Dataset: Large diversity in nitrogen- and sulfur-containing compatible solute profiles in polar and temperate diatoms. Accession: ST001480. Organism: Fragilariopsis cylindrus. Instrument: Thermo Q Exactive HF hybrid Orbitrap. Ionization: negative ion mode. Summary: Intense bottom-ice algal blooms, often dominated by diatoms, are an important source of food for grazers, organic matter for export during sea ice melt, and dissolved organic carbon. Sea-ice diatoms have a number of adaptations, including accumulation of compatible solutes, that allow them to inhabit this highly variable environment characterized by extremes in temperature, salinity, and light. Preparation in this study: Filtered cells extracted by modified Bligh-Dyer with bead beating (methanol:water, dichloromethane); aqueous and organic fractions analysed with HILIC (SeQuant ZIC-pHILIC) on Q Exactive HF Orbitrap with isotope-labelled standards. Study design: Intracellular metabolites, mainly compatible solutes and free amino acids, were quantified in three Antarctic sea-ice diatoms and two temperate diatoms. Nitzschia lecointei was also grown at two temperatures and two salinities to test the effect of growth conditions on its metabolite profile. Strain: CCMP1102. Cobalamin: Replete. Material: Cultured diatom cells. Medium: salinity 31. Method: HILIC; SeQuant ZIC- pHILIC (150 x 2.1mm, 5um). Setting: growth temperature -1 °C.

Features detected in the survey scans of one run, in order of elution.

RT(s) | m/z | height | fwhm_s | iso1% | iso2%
530 | 180.859 | 1.2e5 | 44 | - | -
530 | 61.005 | 9.2e4 | 22 | - | -
530 | 96.984 | 6.1e4 | 6 | - | -
530 | 151.025 | 4.2e4 | 9 | - | -
531 | 136.862 | 3.3e5 | 100 | - | -
531 | 60.869 | 3.2e5 | 8 | - | -
531 | 128.891 | 1.3e5 | 44 | - | -
531 | 237.089 | 7.2e4 | 6 | - | -
531 | 203.093 | 6.7e4 | 14 | - | -
531 | 138.859 | 4.9e4 | 14 | - | -
532 | 246.057 | 3.8e5 | 87 | - | -
532 | 90.009 | 1.5e5 | 13 | - | -
532 | 123.019 | 7.7e4 | 13 | - | -
532 | 139.050 | 6.8e4 | 8 | - | -
532 | 108.936 | 4.6e4 | 5 | - | -
532 | 188.057 | 4.1e4 | 8 | - | -
533 | 61.027 | 1.3e5 | 25 | - | -
533 | 227.512 | 1.1e5 | 20 | - | -
533 | 87.019 | 4.6e4 | 17 | - | -
536 | 213.074 | 9.0e4 | 12 | - | -
536 | 346.872 | 6.4e4 | 11 | - | -
537 | 124.051 | 1.9e5 | 13 | - | -
537 | 144.056 | 1.6e5 | 11 | - | -
537 | 201.113 | 8.7e4 | 11 | - | -
537 | 239.106 | 6.4e4 | 22 | - | -
537 | 80.024 | 5.3e4 | 12 | - | -
537 | 257.925 | 5.0e4 | 6 | - | -
538 | 183.067 | 1.1e5 | 19 | - | -
538 | 119.024 | 9.3e4 | 27 | - | -
538 | 201.088 | 4.9e4 | 17 | - | -
538 | 201.078 | 4.8e4 | 6 | - | -
540 | 60.869 | 2.5e5 | 6 | - | -
540 | 115.039 | 6.7e4 | 29 | - | -
540 | 195.044 | 4.8e4 | 10 | - | -
541 | 114.935 | 2.2e5 | 4 | - | -
541 | 185.022 | 9.4e4 | 18 | - | -
541 | 176.858 | 6.8e4 | 20 | - | -
542 | 216.089 | 7.7e4 | 10 | - | -
542 | 132.885 | 7.4e4 | 20 | - | -
542 | 197.973 | 5.8e4 | 7 | - | -
542 | 164.046 | 5.1e4 | 8 | - | -
542 | 140.046 | 5.0e4 | 8 | - | -
543 | 60.967 | 8.9e4 | 17 | - | -
543 | 104.024 | 3.9e4 | 6 | - | -
543 | 182.856 | 3.8e4 | 7 | - | -
544 | 139.937 | 4.3e4 | 16 | - | -
545 | 206.163 | 3.7e4 | 9 | - | -
546 | 116.071 | 5.1e5 | 23 | - | -
546 | 60.984 | 4.0e5 | 18 | - | -
546 | 152.046 | 3.9e4 | 8 | - | -
547 | 256.094 | 6.7e5 | 14 | 11 | -
547 | 114.935 | 2.3e5 | 7 | - | -
547 | 233.155 | 5.8e4 | 47 | - | -
547 | 310.902 | 5.2e4 | 17 | - | -
548 | 124.121 | 8.6e4 | 20 | - | -
548 | 182.861 | 6.1e4 | 7 | - | -
548 | 103.003 | 5.0e4 | 20 | - | -
548 | 346.872 | 4.7e4 | 7 | - | -
548 | 173.828 | 4.5e4 | 5 | - | -
549 | 61.000 | 4.2e5 | 9 | - | -
549 | 61.115 | 2.7e5 | 8 | - | -
549 | 60.869 | 2.5e5 | 8 | - | -
549 | 108.901 | 9.7e4 | 81 | - | -
549 | 227.509 | 8.1e4 | 19 | - | -
549 | 268.902 | 7.5e4 | 20 | - | -
549 | 210.942 | 5.0e4 | 9 | - | -
550 | 172.028 | 8.1e4 | 12 | - | -
551 | 210.954 | 4.6e5 | 16 | - | -
551 | 328.981 | 1.2e5 | 6 | - | -
551 | 60.957 | 8.6e4 | 10 | - | -
551 | 211.931 | 5.5e4 | 8 | - | -
552 | 150.979 | 1.9e5 | 14 | - | -
552 | 212.951 | 1.8e5 | 13 | - | -
552 | 266.950 | 1.4e5 | 11 | - | -
552 | 188.972 | 5.2e4 | 5 | - | -
552 | 212.929 | 3.6e4 | 9 | - | -
552 | 306.999 | 4.4e5 | 7 | - | -
552 | 124.006 | 1.0e5 | 11 | - | -
552 | 219.099 | 9.9e4 | 21 | - | -
552 | 230.973 | 8.1e4 | 13 | - | -
552 | 153.484 | 7.9e4 | 12 | - | -
552 | 448.890 | 6.0e4 | 16 | - | -
552 | 234.922 | 5.9e4 | 25 | - | -
553 | 152.508 | 5.9e4 | 14 | - | -
554 | 61.001 | 3.1e5 | 21 | - | -
554 | 114.935 | 2.3e5 | 25 | - | -
554 | 172.957 | 2.1e5 | 60 | - | -
554 | 448.873 | 5.8e4 | 14 | - | -
554 | 128.071 | 5.8e4 | 12 | - | -
554 | 366.887 | 5.4e4 | 7 | - | -
555 | 262.896 | 8.6e4 | 20 | - | -
555 | 60.980 | 6.7e4 | 22 | - | -
555 | 264.894 | 6.1e4 | 19 | - | -
555 | 178.054 | 6.1e4 | 22 | - | -
555 | 141.000 | 4.3e4 | 6 | - | -
556 | 156.056 | 9.8e4 | 6 | - | -
556 | 160.062 | 5.7e4 | 17 | - | -
556 | 129.055 | 3.0e4 | 7 | - | -
557 | 145.051 | 6.4e5 | 6 | - | -
557 | 133.051 | 3.6e5 | 6 | - | -
557 | 134.035 | 2.9e5 | 8 | - | -
557 | 65.013 | 2.7e5 | 12 | - | -
557 | 163.062 | 2.5e5 | 6 | - | -
557 | 122.035 | 2.1e5 | 6 | - | -
557 | 144.056 | 1.8e5 | 6 | - | -
557 | 175.062 | 1.7e5 | 6 | - | -
557 | 116.024 | 1.7e5 | 5 | - | -
557 | 93.008 | 1.6e5 | 6 | - | -
557 | 198.078 | 1.5e5 | 6 | - | -
557 | 149.046 | 1.3e5 | 8 | - | -
557 | 190.073 | 9.6e4 | 20 | - | -
557 | 184.062 | 8.8e4 | 9 | - | -
557 | 162.078 | 8.4e4 | 7 | - | -
557 | 165.077 | 7.8e4 | 18 | - | -
557 | 228.089 | 5.8e4 | 6 | - | -
557 | 134.071 | 5.6e4 | 8 | - | -
557 | 201.089 | 4.9e4 | 4 | - | -
558 | 131.035 | 5.2e5 | 5 | - | -
558 | 130.040 | 5.2e5 | 5 | - | -
558 | 118.040 | 4.3e5 | 5 | - | -
558 | 120.056 | 4.1e5 | 6 | - | -
558 | 171.067 | 4.0e5 | 6 | - | -
558 | 105.045 | 3.5e5 | 5 | - | -
558 | 90.009 | 2.5e5 | 7 | - | -
558 | 147.067 | 2.3e5 | 6 | - | -
558 | 89.013 | 1.6e5 | 6 | - | -
558 | 173.082 | 1.4e5 | 15 | - | -
558 | 210.078 | 1.2e5 | 11 | - | -
558 | 187.062 | 1.2e5 | 6 | - | -
558 | 183.067 | 1.1e5 | 6 | - | -
558 | 225.089 | 1.1e5 | 18 | - | -
558 | 202.073 | 1.0e5 | 13 | - | -
558 | 200.094 | 9.3e4 | 8 | - | -
558 | 146.035 | 9.2e4 | 11 | - | -
558 | 201.078 | 9.0e4 | 26 | - | -
558 | 174.078 | 7.7e4 | 7 | - | -
558 | 237.089 | 7.6e4 | 5 | - | -
558 | 268.142 | 6.9e4 | 14 | - | -
558 | 191.057 | 6.8e4 | 19 | - | -
558 | 142.040 | 6.5e4 | 15 | - | -
558 | 211.073 | 6.0e4 | 8 | - | -
558 | 169.051 | 5.7e4 | 16 | - | -
558 | 120.019 | 5.6e4 | 22 | - | -
558 | 152.046 | 5.5e4 | 20 | - | -
558 | 166.061 | 5.5e4 | 10 | - | -
558 | 115.029 | 5.2e4 | 8 | - | -
558 | 188.057 | 4.7e4 | 6 | - | -
558 | 164.046 | 4.5e4 | 23 | - | -
558 | 205.073 | 3.5e4 | 9 | - | -
558 | 110.043 | 3.5e4 | 8 | - | -
559 | 173.056 | 6.7e4 | 13 | - | -
559 | 227.505 | 6.6e4 | 8 | - | -
559 | 211.931 | 6.2e4 | 25 | - | -
559 | 158.072 | 4.6e4 | 8 | - | -
559 | 182.861 | 4.6e4 | 22 | - | -
559 | 176.046 | 4.3e4 | 8 | - | -
559 | 149.008 | 3.3e4 | 14 | - | -
560 | 112.985 | 2.1e5 | 78 | - | -
560 | 60.967 | 9.1e4 | 4 | - | -
560 | 80.024 | 7.2e4 | 18 | - | -
560 | 138.030 | 5.8e4 | 24 | - | -
560 | 99.925 | 5.7e4 | 53 | - | -
560 | 151.062 | 4.6e4 | 7 | - | -
561 | 172.007 | 4.6e4 | 13 | - | -
562 | 111.055 | 5.7e4 | 20 | - | -
562 | 108.039 | 5.1e4 | 27 | - | -
562 | 109.941 | 4.5e4 | 20 | - | -
562 | 210.942 | 4.4e4 | 8 | - | -
562 | 182.093 | 1.7e5 | 15 | - | -
562 | 127.075 | 5.7e4 | 18 | - | -
562 | 60.979 | 5.5e4 | 12 | - | -
562 | 95.975 | 4.0e4 | 16 | - | -
563 | 198.954 | 1.4e5 | 31 | - | -
563 | 200.050 | 5.4e4 | 11 | - | -
563 | 74.961 | 3.7e4 | 10 | - | -
564 | 282.085 | 2.6e5 | 12 | - | -
564 | 318.061 | 2.3e5 | 11 | - | -
564 | 178.858 | 8.5e4 | 56 | - | -
564 | 195.044 | 5.9e4 | 7 | - | -
564 | 176.858 | 4.5e4 | 17 | - | -
564 | 100.039 | 4.2e4 | 16 | - | -
564 | 100.970 | 3.9e4 | 17 | - | -
564 | 94.004 | 3.8e4 | 13 | - | -
564 | 77.968 | 3.7e4 | 8 | - | -
565 | 134.864 | 6.8e5 | 101 | - | -
565 | 105.018 | 3.8e5 | 14 | - | -
565 | 188.092 | 2.9e5 | 17 | - | -
565 | 197.022 | 6.2e4 | 18 | - | -
565 | 255.110 | 6.0e4 | 6 | - | -
565 | 154.868 | 4.6e4 | 21 | - | -
565 | 137.986 | 4.3e4 | 8 | - | -
565 | 346.872 | 3.9e4 | 21 | - | -
565 | 102.019 | 3.7e4 | 12 | - | -
565 | 182.856 | 3.6e4 | 20 | - | -
566 | 212.023 | 1.3e5 | 11 | - | -
566 | 126.903 | 1.2e5 | 47 | - | -
566 | 330.168 | 9.3e4 | 12 | - | -
566 | 320.059 | 8.6e4 | 12 | - | -
566 | 174.828 | 3.9e4 | 13 | - | -
566 | 297.153 | 3.8e4 | 13 | - | -
